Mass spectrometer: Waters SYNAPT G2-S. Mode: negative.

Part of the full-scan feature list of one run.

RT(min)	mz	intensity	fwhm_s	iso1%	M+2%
12.18	898.541	2.5e4	9	50	-
12.18	375.251	9.7e3	7	23	5
12.18	349.236	6.1e3	7	21	-
12.18	874.541	4.5e3	11	50	18
12.18	283.263	4.5e3	10	23	-
12.19	353.269	2.2e4	4	21	-
12.19	524.277	1.0e4	11	33	-
12.19	500.277	9.5e3	11	32	-
12.19	421.256	7.2e3	4	-	-
12.19	778.500	5.6e3	12	48	-
12.21	485.272	1.1e5	9	36	8
12.21	760.490	2.9e4	11	45	13
12.21	732.560	1.0e4	6	47	12
12.21	601.410	6.2e3	5	39	-
12.21	327.233	5.4e3	11	25	-
12.21	768.536	5.2e3	6	44	44
12.23	269.248	3.1e4	5	18	-
12.23	433.331	8.1e3	4	35	-
12.23	900.553	6.9e3	11	41	9
12.23	337.236	6.3e3	5	17	-
12.26	333.279	4.5e4	4	23	-
12.26	433.204	6.4e3	4	36	-
12.26	401.267	5.4e3	4	-	-
12.29	815.527	4.5e3	7	73	19
12.31	194.906	5.5e3	10	-	-
12.34	269.248	1.8e4	4	19	-
12.34	369.173	1.1e4	4	27	-
12.39	295.264	7.2e3	5	16	-
12.66	425.304	4.4e3	5	25	-
12.73	351.251	7.0e3	5	16	-
12.74	283.264	4.1e5	4	15	2
12.74	309.279	1.3e5	4	17	2
12.74	383.189	5.0e4	5	26	7
12.74	116.929	4.7e4	6	-	-
12.74	194.906	8.2e3	6	-	-
12.74	409.310	6.0e3	5	29	-
12.74	216.853	5.7e3	4	26	-
12.74	117.929	4.5e3	7	8	-
12.76	409.204	6.1e3	5	29	10
12.86	443.247	2.0e4	5	38	-
12.98	507.368	4.9e3	5	-	-
13.34	135.971	5.0e3	5	-	-
13.36	407.295	4.2e4	5	25	3
13.39	141.924	9.0e4	6	-	-
13.39	924.557	7.3e4	9	50	14
13.39	251.132	2.4e4	4	-	-
13.39	168.990	1.2e4	6	-	-
13.39	142.924	9.3e3	6	-	-
13.39	295.158	7.9e3	4	-	-
13.39	950.571	6.9e3	9	51	19
13.41	265.148	3.2e5	5	10	3
13.41	319.231	9.0e4	5	16	5
13.41	293.179	7.9e4	5	14	3
13.41	1024.481	7.5e4	6	59	20
13.41	279.163	5.6e4	5	13	-
13.41	421.226	4.7e4	5	19	-
13.41	200.857	3.2e4	6	19	-
13.41	305.215	3.0e4	6	17	4
13.41	309.174	1.6e4	5	17	18
13.41	307.194	1.3e4	5	14	-
13.41	465.303	9.8e3	5	25	7
13.41	263.132	9.3e3	4	-	-
13.41	337.205	7.5e3	5	-	-
13.41	353.200	6.5e3	5	-	-
13.41	1050.496	5.4e3	6	75	23
13.41	473.282	4.9e3	6	32	-
13.41	291.199	4.8e3	6	17	-
13.41	1022.480	4.4e3	6	59	-
13.42	216.854	2.2e5	4	-	-
13.42	199.851	1.1e5	4	-	-
13.42	116.929	9.8e4	5	-	-
13.42	134.895	5.3e4	4	-	-
13.42	217.854	3.8e4	4	-	-
13.42	860.413	2.3e4	4	61	19
13.42	136.892	1.7e4	4	-	-
13.42	214.859	1.4e4	4	-	-
13.42	218.853	1.1e4	4	-	-
13.42	99.926	1.0e4	5	-	-
13.42	624.203	9.1e3	5	38	-
13.42	117.929	8.6e3	6	6	-
13.42	197.857	8.3e3	4	-	-
13.42	600.202	7.5e3	5	40	14
13.42	338.761	7.4e3	3	-	-
13.42	135.895	4.6e3	4	-	-
13.44	599.318	7.9e4	5	25	6
13.44	760.489	2.2e4	8	47	15
13.44	699.243	1.2e4	5	42	12
13.44	524.299	5.2e3	4	21	53
13.46	524.278	1.1e4	10	28	-
13.46	500.277	7.6e3	7	24	-
13.46	256.846	5.8e3	6	-	-
13.47	194.906	5.3e3	4	-	-
13.49	524.277	8.1e3	9	38	-
13.49	280.622	6.5e3	10	29	-
13.53	513.275	4.3e3	10	56	-
13.59	274.885	4.7e3	13	-	-
13.71	248.960	4.6e4	9	5	2
13.71	316.947	4.0e4	9	6	2
13.71	112.986	3.4e4	10	2	1
13.71	384.935	2.8e4	9	8	3
